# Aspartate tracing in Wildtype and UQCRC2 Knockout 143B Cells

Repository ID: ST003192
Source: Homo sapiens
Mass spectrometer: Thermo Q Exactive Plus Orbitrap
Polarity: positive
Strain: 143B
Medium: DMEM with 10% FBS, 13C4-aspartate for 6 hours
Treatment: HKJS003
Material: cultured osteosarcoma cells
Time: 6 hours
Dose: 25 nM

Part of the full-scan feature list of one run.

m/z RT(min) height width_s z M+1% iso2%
122.081 12.83 4.9e4 169 - - -
230.175 12.83 3.1e4 12 - - -
124.052 12.88 5.2e4 95 - - -
185.117 12.88 3.6e4 17 - - -
270.242 12.88 3.4e4 12 - - -
332.185 12.88 3.3e4 19 - - -
169.122 12.88 3.3e4 17 - - -
220.169 12.88 2.9e4 23 - - -
103.087 12.88 2.5e4 9 - - -
99.092 12.90 3.7e4 35 - - -
102.013 12.90 3.7e4 16 - - -
162.091 12.90 3.5e4 17 - - -
255.097 12.90 2.9e4 19 - - -
137.060 12.92 9.6e4 23 - - -
135.117 12.92 3.9e4 63 - - -
187.108 12.92 3.7e4 26 - - -
137.123 12.95 3.6e4 9 - - -
127.112 12.95 3.6e4 67 - - -
198.112 12.95 3.3e4 26 - - -
269.247 12.95 3.2e4 12 - - -
163.123 12.95 3.1e4 10 - - -
127.123 12.95 3.0e4 15 - - -
157.097 12.97 4.1e4 87 - - -
202.122 12.97 3.2e4 22 - - -
281.938 12.97 2.4e4 13 - - -
137.063 13.00 1.1e5 17 - - -
173.156 13.00 4.5e4 25 - - -
157.086 13.00 4.3e4 98 - - -
418.379 13.00 3.8e4 25 - - -
92.058 13.00 3.0e4 12 - - -
137.065 13.02 2.5e5 15 - - -
137.088 13.02 5.6e4 7 - - -
97.040 13.02 4.5e4 28 - - -
115.954 13.02 4.1e4 35 - - -
125.060 13.02 3.7e4 125 - - -
115.076 13.02 3.3e4 20 - - -
139.075 13.05 1.5e5 46 - - -
304.175 13.05 4.1e4 39 - - -
185.128 13.05 3.7e4 52 - - -
118.123 13.05 3.4e4 29 - - -
611.183 13.05 3.3e4 9 - - -
237.954 13.05 2.8e4 71 - - -
158.190 13.05 2.7e4 13 - - -
137.055 13.07 8.7e4 10 - - -
175.110 13.07 8.6e4 29 - - -
335.279 13.07 4.4e4 71 - - -
196.118 13.07 3.0e4 23 - - -
175.127 13.09 1.1e5 20 - - -
386.206 13.09 9.9e4 20 - - -
175.125 13.09 6.1e4 16 - - -
171.157 13.09 5.7e4 15 - - -
171.101 13.09 5.3e4 51 - - -
282.279 13.09 4.0e4 195 - - -
312.165 13.09 3.6e4 19 - - -
358.233 13.09 3.5e4 19 - - -
316.284 13.09 2.6e4 7 - - -
79.055 13.09 2.4e4 10 - - -
130.097 13.12 1.7e5 28 - - -
164.136 13.12 4.4e4 122 - - -
164.128 13.12 4.1e4 17 - - -
176.116 13.14 2.4e5 22 - - -
158.092 13.14 2.2e5 25 - - -
197.101 13.14 1.6e5 22 - - -
143.081 13.14 4.6e4 32 - - -
283.263 13.14 4.0e4 55 - - -
352.305 13.14 3.9e4 9 - - -
159.157 13.14 3.5e4 31 - - -
219.108 13.17 9.6e4 22 - - -
185.077 13.17 4.1e4 10 - - -
179.106 13.17 3.6e4 19 - - -
90.018 13.17 3.6e4 29 - - -
137.080 13.19 9.9e4 23 - - -
157.108 13.19 5.6e4 22 - - -
119.060 13.19 4.5e4 48 - - -
219.082 13.19 3.5e4 15 - - -
137.025 13.19 2.9e4 25 - - -
110.097 13.19 2.9e4 7 - - -
264.195 13.19 2.7e4 15 - - -
256.983 13.19 2.5e4 12 - - -
139.077 13.21 1.1e5 36 - - -
152.118 13.21 2.9e4 7 - - -
85.076 13.21 2.5e4 10 - - -
238.114 13.24 6.6e4 25 - - -
137.082 13.24 5.8e4 35 - - -
164.930 13.24 5.4e4 137 - - -
137.018 13.24 5.2e4 30 - - -
176.093 13.24 4.2e4 48 - - -
93.057 13.24 4.2e4 29 - - -
197.117 13.24 3.9e4 100 - - -
227.154 13.24 3.0e4 7 - - -
117.070 13.24 3.0e4 19 - - -
137.085 13.26 5.7e4 22 - - -
684.201 13.26 4.0e4 36 - - -
92.058 13.26 3.7e4 19 - - -
255.195 13.26 2.8e4 10 - - -
283.190 13.26 2.7e4 12 - - -
148.076 13.29 4.1e4 25 - - -
163.123 13.29 3.7e4 23 - - -
195.101 13.29 3.2e4 17 - - -
342.299 13.29 2.8e4 16 - - -
233.190 13.29 2.8e4 23 - - -
252.163 13.31 2.3e5 23 2 35 -
228.123 13.31 4.0e4 41 - - -
135.117 13.31 3.7e4 68 - - -
238.167 13.31 3.6e4 16 - - -
181.059 13.31 3.4e4 23 - - -
298.245 13.31 3.3e4 16 - - -
127.098 13.34 4.2e4 41 - - -
105.954 13.34 3.7e4 10 - - -
206.190 13.36 2.9e4 17 - - -
141.138 13.36 2.8e4 15 - - -
171.100 13.38 5.3e4 64 - - -
207.138 13.38 3.8e4 20 - - -
420.331 13.38 3.2e4 20 - - -
280.263 13.38 3.0e4 10 - - -
188.107 13.41 3.6e4 104 - - -
164.115 13.41 3.4e4 45 - - -
101.108 13.41 3.1e4 17 - - -
371.339 13.41 2.6e4 10 - - -
182.154 13.41 2.5e4 22 - - -
418.379 13.43 4.3e4 92 - - -
164.070 13.43 3.6e4 35 - - -
165.102 13.43 3.3e4 23 - - -
299.257 13.43 3.0e4 12 - - -
100.040 13.43 2.8e4 32 - - -
185.111 13.46 1.8e5 15 - - -
280.096 13.46 4.1e4 32 - - -
263.081 13.46 3.8e4 83 - - -
185.082 13.46 3.1e4 28 - - -
159.157 13.46 2.6e4 25 - - -
391.283 13.46 2.4e4 10 - - -
155.118 13.46 2.3e4 9 - - -
178.086 13.48 2.6e4 20 - - -
74.099 13.51 7.1e4 50 - - -
215.153 13.53 2.7e5 22 - - -
429.278 13.53 4.1e4 76 - - -
241.216 13.53 3.8e4 93 - - -
225.185 13.53 3.8e4 25 - - -
185.117 13.53 3.6e4 31 - - -
358.233 13.53 3.4e4 10 - - -
147.117 13.53 3.0e4 13 - - -
227.154 13.53 2.9e4 9 - - -
212.108 13.53 2.3e4 12 - - -
215.158 13.55 8.4e4 206 - - -
310.086 13.55 2.8e4 23 - - -
183.138 13.55 2.8e4 16 - - -
177.127 13.58 3.6e4 47 - - -
283.190 13.58 2.8e4 19 - - -
173.165 13.63 4.1e4 19 - - -
214.159 13.63 3.6e4 10 - - -
214.180 13.65 3.6e4 70 - - -
213.148 13.65 3.2e4 26 - - -
264.195 13.65 2.7e4 23 - - -
117.070 13.65 2.3e4 19 - - -
171.143 13.68 5.9e4 12 - - -
274.216 13.68 3.9e4 41 - - -
304.175 13.68 3.5e4 7 - - -
399.250 13.68 2.9e4 9 - - -
115.954 13.68 2.9e4 16 - - -
202.122 13.68 2.7e4 19 - - -
145.097 13.68 2.7e4 10 - - -
196.169 13.68 2.4e4 12 - - -
189.134 13.70 7.7e4 23 - - -
171.101 13.70 4.5e4 13 - - -
160.116 13.70 3.7e4 48 - - -
200.128 13.70 3.4e4 45 - - -
167.118 13.70 2.8e4 16 - - -
118.123 13.72 3.6e4 58 - - -
165.102 13.72 3.4e4 26 - - -
388.253 13.72 3.0e4 15 - - -
197.153 13.72 2.8e4 9 - - -
537.165 13.72 2.8e4 23 - - -
237.185 13.75 4.0e4 36 - - -
684.201 13.75 3.8e4 126 - - -
115.131 13.75 3.1e4 13 - - -
111.117 13.75 2.9e4 13 - - -
140.070 13.80 3.1e4 25 - - -
444.404 13.80 2.7e4 13 - - -
133.076 13.82 1.2e5 7 - - -
88.080 13.82 6.4e4 20 - - -
143.118 13.82 4.7e4 47 - - -
127.123 13.82 3.5e4 35 - - -
196.118 13.82 3.0e4 19 - - -
226.216 13.82 2.7e4 9 - - -
227.154 13.82 2.5e4 15 - - -
102.055 13.85 4.1e4 101 - - -
122.081 13.85 4.0e4 26 - - -
282.279 13.85 3.1e4 19 - - -
196.133 13.87 2.9e4 12 - - -
364.226 13.87 2.6e4 10 - - -
137.025 13.89 2.8e4 15 - - -
178.086 13.92 3.6e4 15 - - -
211.133 13.92 2.6e4 16 - - -
402.321 13.92 2.3e4 12 - - -
179.106 13.97 3.4e4 22 - - -
227.164 13.97 3.1e4 34 - - -
198.001 13.97 3.1e4 9 - - -
274.216 13.97 2.8e4 13 - - -
123.060 13.99 3.4e4 45 - - -
295.226 14.02 3.8e4 34 - - -
